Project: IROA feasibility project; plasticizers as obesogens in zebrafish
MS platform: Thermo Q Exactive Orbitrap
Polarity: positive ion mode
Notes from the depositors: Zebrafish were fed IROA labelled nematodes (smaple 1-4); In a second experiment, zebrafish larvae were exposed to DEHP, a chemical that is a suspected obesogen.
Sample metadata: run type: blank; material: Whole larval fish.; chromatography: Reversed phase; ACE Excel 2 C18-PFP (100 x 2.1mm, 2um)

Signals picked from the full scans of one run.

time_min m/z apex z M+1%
6.13 155.986 3.5e4 - -
6.14 244.129 4.0e4 - -
6.15 83.536 7.7e4 - -
6.15 82.022 4.4e4 - -
6.16 90.976 1.5e5 - -
6.17 161.081 5.0e4 - -
6.17 125.060 1.7e5 1 9
6.17 183.062 1.6e5 1 8
6.17 143.070 7.4e4 - -
6.18 129.536 9.0e4 - -
6.18 239.088 3.7e4 - -
6.19 85.076 8.0e4 - -
6.19 83.037 5.0e4 - -
6.20 122.547 8.9e4 - -
6.21 89.507 8.9e4 - -
6.21 129.066 8.9e4 - -
6.21 195.110 8.0e4 1 5
6.21 173.128 5.4e4 - -
6.21 104.030 5.4e4 - -
6.21 82.022 4.5e4 - -
6.22 156.102 9.6e4 - -
6.22 83.037 6.3e4 - -
6.22 90.504 5.8e4 - -
6.22 143.118 5.2e4 - -
6.22 90.550 5.1e4 - -
6.23 83.536 7.3e4 - -
6.23 82.022 5.0e4 - -
6.24 90.548 5.8e4 - -
6.26 76.039 5.0e4 - -
6.26 131.081 2.6e5 - -
6.26 138.091 8.6e4 - -
6.26 125.097 2.1e5 - -
6.26 164.994 8.2e4 - -
6.26 132.004 6.9e4 - -
6.26 162.002 6.9e4 - -
6.26 113.069 5.4e4 - -
6.27 120.081 3.0e5 1 9
6.27 155.079 2.3e5 1 3
6.27 109.074 1.9e5 - -
6.27 194.088 1.7e5 - -
6.27 186.956 1.4e5 - -
6.27 137.069 1.4e5 - -
6.27 173.103 1.1e5 - -
6.27 85.076 1.0e5 - -
6.27 84.064 1.0e5 - -
6.27 170.100 6.8e4 - -
6.27 75.055 5.2e4 - -
6.27 87.004 4.8e4 - -
6.27 97.074 3.9e4 - -
6.27 113.963 3.0e5 - -
6.27 118.123 1.8e5 - -
6.27 256.058 8.3e4 - -
6.27 102.055 7.8e4 - -
6.27 77.999 5.9e4 - -
6.27 108.536 5.5e4 - -
6.27 133.097 3.7e4 - -
6.27 257.147 3.6e4 - -
6.28 76.039 4.5e4 - -
6.28 156.042 2.8e5 - -
6.28 161.003 7.2e4 - -
6.28 177.957 7.4e4 - -
6.30 191.138 5.9e4 - -
6.30 108.518 6.4e4 - -
6.32 173.078 4.0e4 - -
6.34 90.503 5.7e4 - -
6.34 126.028 3.6e4 - -
6.34 143.039 1.3e5 - -
6.34 82.022 5.2e4 - -
6.35 122.547 2.5e5 - -
6.36 108.081 1.5e5 - -
6.36 83.037 6.3e4 - -
6.37 131.974 6.4e4 - -
6.39 110.096 4.0e4 - -
6.39 119.001 8.9e4 - -
6.41 90.503 6.7e4 - -
6.42 135.041 3.9e4 - -
6.43 113.060 1.8e5 - -
6.45 87.092 5.5e4 - -
6.45 83.037 6.3e4 - -
6.46 70.514 3.5e4 - -
6.46 81.014 4.6e4 - -
6.47 123.049 8.0e4 - -
6.47 128.107 4.2e4 - -
6.47 115.039 4.1e4 - -
6.48 185.626 2.3e5 2 23
6.48 77.999 6.1e4 - -
6.48 370.245 5.5e4 1 24
6.49 83.037 5.7e4 - -
6.49 241.104 4.7e4 - -
6.49 123.080 1.4e5 - -
6.49 90.548 6.1e4 - -
6.50 218.121 4.4e4 - -
6.50 212.110 2.6e5 1 13
6.50 202.099 5.9e4 - -
6.51 258.143 6.4e4 - -
6.51 152.107 3.6e4 - -
6.52 140.107 9.8e4 - -
6.53 150.091 7.5e4 - -
6.55 124.037 4.4e4 - -
6.55 163.997 4.1e4 - -
6.55 241.104 3.9e4 - -
6.58 85.076 1.1e5 - -
6.59 158.117 3.8e4 - -
6.59 90.504 6.3e4 - -
6.60 70.514 3.9e4 - -
6.61 159.112 7.7e4 - -
6.61 98.536 5.2e4 - -
6.62 116.546 3.4e5 - -
6.62 128.054 3.3e5 - -
6.62 107.541 3.2e5 - -
6.62 201.043 1.0e5 1 8
6.62 119.551 5.8e4 - -
6.62 110.044 5.3e4 - -
6.62 118.030 4.7e4 - -
6.62 139.562 4.0e4 - -
6.62 108.043 3.6e4 - -
6.62 117.048 3.5e4 - -
6.62 128.556 3.6e4 - -
6.63 115.075 8.3e4 - -
6.63 197.078 4.4e4 - -
6.63 216.099 4.4e4 - -
6.64 124.087 1.4e5 - -
6.64 166.122 6.7e4 - -
6.64 205.154 3.6e4 - -
6.64 90.550 5.0e4 - -
6.65 134.045 2.8e5 1 4
6.65 240.179 2.7e5 1 12
6.65 212.149 7.9e4 - -
6.65 126.044 3.9e4 - -
6.67 231.125 8.1e4 - -
6.69 150.091 1.6e5 1 6
6.69 144.065 4.3e4 - -
6.69 83.536 9.1e4 - -
6.70 128.118 4.3e4 - -
6.71 244.129 2.2e5 - -
6.71 97.515 1.2e5 - -
6.71 236.110 1.0e5 1 17
6.73 186.185 3.6e4 - -
6.74 189.076 5.0e4 - -
6.74 234.123 8.9e4 - -
6.74 190.993 8.3e4 - -
6.74 171.065 4.7e4 - -
6.74 100.076 4.1e4 - -
6.76 129.055 5.6e4 - -
6.76 152.107 1.2e5 - -
6.77 244.129 3.3e5 - -
6.77 236.110 1.6e5 1 16
6.77 186.149 6.7e4 - -
6.78 247.167 1.3e5 - -
6.79 90.550 5.3e4 - -
6.80 111.092 3.5e4 - -
6.80 159.065 8.1e4 - -
6.81 248.124 2.4e5 - -
6.81 240.105 1.1e5 1 16
6.81 90.548 7.5e4 - -
6.82 180.159 7.1e4 - -
6.82 152.128 3.5e4 - -
6.83 219.711 7.1e4 2 29
6.83 152.107 4.6e4 - -
6.83 201.073 4.0e4 - -
6.83 123.093 3.6e4 - -
6.84 142.123 6.0e4 - -
6.84 171.062 5.2e4 - -
6.84 70.514 3.6e4 - -
6.85 170.118 8.5e4 - -
6.85 165.113 5.9e4 - -
6.85 187.094 4.3e4 - -
6.87 211.094 8.3e4 - -
6.87 180.102 4.7e4 - -
6.87 273.135 3.9e4 - -
6.87 266.121 2.4e5 1 17
6.88 231.125 7.3e4 - -
6.89 83.037 6.3e4 - -
6.90 122.528 4.5e4 - -
6.90 129.055 1.7e5 1 8
6.90 210.112 1.2e5 1 12
6.90 123.048 4.7e4 - -
6.91 125.031 6.4e4 - -
6.91 134.036 3.9e4 - -
6.94 183.099 6.5e4 - -
6.94 143.106 4.9e4 - -
6.96 99.513 3.3e5 - -
6.96 166.086 5.7e4 - -
6.97 178.123 2.1e5 - -
6.98 83.037 6.3e4 - -
6.98 130.065 6.0e4 - -
7.00 224.127 6.8e4 - -
7.00 173.129 6.3e4 - -
7.00 181.072 5.2e4 - -
7.00 229.104 3.6e4 - -
7.03 168.065 8.4e4 - -
7.03 183.062 8.3e4 - -
7.03 173.030 6.7e4 - -
7.03 218.984 5.7e4 - -
7.03 99.014 1.2e5 - -
7.04 129.055 1.6e5 1 5
7.04 90.503 7.2e4 - -
7.04 134.044 2.2e5 1 4
7.04 111.044 1.5e5 1 5
7.04 122.528 1.4e5 - -
7.04 134.037 1.3e5 - -
7.04 101.060 8.1e4 1 14
7.04 90.521 6.3e4 - -
7.04 147.065 5.9e4 - -
7.04 169.047 4.1e4 - -
7.04 131.533 3.7e4 - -
7.04 70.514 3.5e4 - -
7.05 274.140 5.0e4 - -
7.05 256.129 4.7e4 - -
7.06 168.102 4.6e4 - -
7.07 256.174 2.3e5 1 12
7.07 284.205 1.2e5 1 13
7.07 139.052 4.5e4 - -
7.07 83.037 6.2e4 - -
7.07 126.554 3.8e4 - -
7.08 77.999 5.5e4 - -
7.08 123.536 8.3e4 - -
7.08 135.044 6.8e4 - -
7.08 159.149 4.1e4 - -
7.08 153.052 3.8e4 - -
7.09 126.039 1.4e5 - -
7.09 208.133 1.1e5 1 17
7.09 114.531 7.9e4 - -
7.09 131.070 4.4e4 - -
7.09 166.122 4.3e4 - -
7.10 90.521 7.4e4 - -
7.11 212.206 6.9e4 - -
7.12 185.128 5.8e4 - -
7.13 150.091 1.3e5 1 8
7.14 290.134 2.4e5 - -
7.14 282.115 1.2e5 1 18
7.14 141.807 6.5e4 - -
7.14 77.999 5.5e4 - -
7.15 180.138 8.6e4 1 14
7.15 89.507 1.5e5 - -
7.15 74.060 1.0e5 - -
7.16 90.506 5.8e4 - -
7.17 184.097 2.5e5 1 11
7.18 90.548 8.0e4 - -
7.18 161.047 4.5e4 - -
7.18 275.109 3.9e4 - -
7.19 166.086 7.7e4 - -
7.20 274.140 1.0e5 - -
7.20 138.091 7.4e4 - -
7.20 266.121 5.5e4 - -
7.21 70.514 4.1e4 - -
7.21 97.029 8.7e4 - -
7.21 256.128 3.5e4 - -
7.22 102.061 3.5e4 - -
7.23 208.094 5.0e4 - -
7.23 203.091 5.0e4 - -
7.23 186.112 4.6e4 - -
7.24 141.091 3.0e5 1 9
7.24 250.126 3.9e4 - -
7.24 258.144 7.3e4 - -
7.25 138.128 1.5e5 1 10
7.27 74.060 1.0e5 - -
7.27 188.128 4.8e4 - -
7.28 89.507 1.6e5 - -
7.28 102.091 9.8e4 - -
7.28 90.549 8.0e4 - -
7.28 157.170 5.5e4 - -
7.28 102.061 3.8e4 - -
7.29 177.113 6.5e4 2 23
7.29 353.219 4.9e4 1 26
7.30 178.123 9.3e4 1 17
7.30 90.505 5.1e4 - -
7.30 102.006 4.3e4 - -
7.30 171.065 4.0e4 - -
7.31 189.076 4.4e4 - -
7.31 206.102 4.3e4 - -
7.31 155.041 3.6e4 - -
7.31 119.013 5.5e4 - -
7.31 90.507 4.2e4 - -
7.31 70.514 3.7e4 - -
7.33 305.156 2.0e5 1 12
7.33 283.174 1.9e5 1 12
7.33 161.064 4.9e4 - -
7.33 94.521 4.0e4 - -
7.34 136.112 3.0e5 1 9
7.34 198.710 2.6e5 - -
7.34 97.534 4.5e4 - -
7.34 328.232 4.0e4 - -
7.34 223.093 2.3e5 1 10
7.34 183.101 8.9e4 - -
7.34 262.139 5.7e4 - -
7.34 246.169 5.2e4 - -
7.34 209.078 5.2e4 - -
7.34 239.067 4.2e4 - -
7.34 168.065 4.2e4 - -
7.34 201.112 3.9e4 - -
7.34 254.121 3.5e4 - -
7.35 320.145 1.2e5 - -
7.35 250.144 3.9e4 - -
7.35 146.151 8.3e4 - -
7.35 312.127 5.3e4 1 22
7.35 131.533 3.5e4 - -
7.36 139.123 7.7e4 - -
7.37 83.536 8.7e4 - -
7.37 199.128 4.3e4 2 27
7.37 142.159 3.9e4 - -
7.37 132.809 2.4e5 - -
7.37 225.109 8.3e4 - -
7.38 83.037 6.8e4 - -
7.38 90.506 6.7e4 - -
7.38 152.107 4.0e4 - -
7.39 192.138 2.9e5 1 13
7.39 155.090 4.8e4 - -
7.40 302.195 1.1e5 1 17
7.40 199.212 4.5e4 - -
7.41 100.510 1.5e5 - -
7.41 222.148 1.4e5 1 13
7.42 198.120 4.5e4 2 31
7.42 82.022 1.3e5 - -
7.42 90.507 4.9e4 - -
7.44 91.524 1.0e5 - -
7.44 152.947 5.1e4 - -
7.44 113.096 4.3e4 - -
7.45 314.179 5.4e4 - -
7.45 319.136 4.3e4 - -
7.46 89.507 1.6e5 - -
7.46 90.503 8.3e4 - -
7.46 83.536 7.3e4 - -
7.46 147.030 4.6e4 - -
7.47 70.514 3.7e4 - -
7.47 188.101 5.1e4 - -
7.47 158.117 3.6e4 - -
7.48 228.133 6.5e4 - -
7.48 97.065 3.9e4 - -
7.49 130.509 4.6e4 - -
7.49 102.007 4.5e4 - -
7.50 172.132 1.3e5 1 9
7.50 299.146 4.5e4 - -
7.51 90.548 8.6e4 - -
7.51 170.081 1.2e5 - -
7.51 288.166 6.3e4 - -
7.51 255.943 3.5e4 - -
7.52 74.060 1.4e5 - -
7.52 197.078 1.9e5 1 11
7.52 99.044 9.0e4 - -
7.52 180.102 4.9e4 - -
7.52 102.060 4.5e4 - -
7.52 157.086 6.2e4 - -
7.53 96.526 5.1e4 - -
7.53 239.125 4.2e4 - -
7.54 123.049 2.0e5 - -
7.54 327.200 1.0e5 1 17
7.54 159.065 7.4e4 - -
7.54 73.532 6.3e4 - -
7.54 102.062 6.0e4 - -
7.54 124.543 3.7e4 - -
7.54 349.183 1.2e5 1 16
7.55 171.065 9.6e4 - -
7.55 191.030 5.0e4 - -
7.55 220.116 1.8e5 1 15
7.55 138.122 1.5e5 - -
7.56 90.504 7.8e4 - -
7.56 216.134 4.5e4 - -
7.56 142.164 7.3e4 - -
7.56 227.130 3.5e4 - -
7.57 151.086 8.2e4 - -
7.57 150.120 7.4e4 - -
7.57 116.107 5.3e4 - -
7.57 313.162 5.0e4 - -
7.57 113.017 3.6e4 - -
7.57 103.037 3.6e4 - -
7.57 156.102 3.9e4 - -
7.58 215.125 8.6e4 - -
7.58 70.514 4.1e4 - -
7.58 174.112 3.9e4 - -
7.58 172.102 1.1e5 1 11
7.59 166.144 7.8e4 - -
7.59 230.150 5.2e4 - -
7.59 90.055 4.4e4 - -
7.59 135.062 3.6e4 - -
7.59 194.175 1.6e5 1 11
7.59 117.091 9.8e4 - -
7.60 131.106 1.2e5 - -
7.60 73.065 1.1e5 - -
7.60 123.554 6.2e4 - -
7.60 243.182 5.1e4 - -
7.60 127.075 3.8e4 - -
7.61 209.078 1.9e5 1 10
7.61 225.052 3.7e4 - -
7.61 204.122 9.3e4 - -
7.61 154.052 6.7e4 - -
7.61 109.065 5.0e4 - -
7.61 187.097 4.3e4 - -
7.61 232.153 3.9e4 - -
7.62 111.522 5.8e4 - -
7.63 272.159 1.7e5 - -
7.63 264.141 1.7e5 1 18
7.63 195.099 8.6e4 - -
7.63 83.536 9.0e4 - -
7.64 90.550 5.2e4 - -
7.64 257.147 4.7e4 - -
7.64 102.009 4.2e4 - -
7.64 199.987 3.3e5 - -
7.64 313.162 2.0e5 - -
7.64 74.060 1.6e5 - -
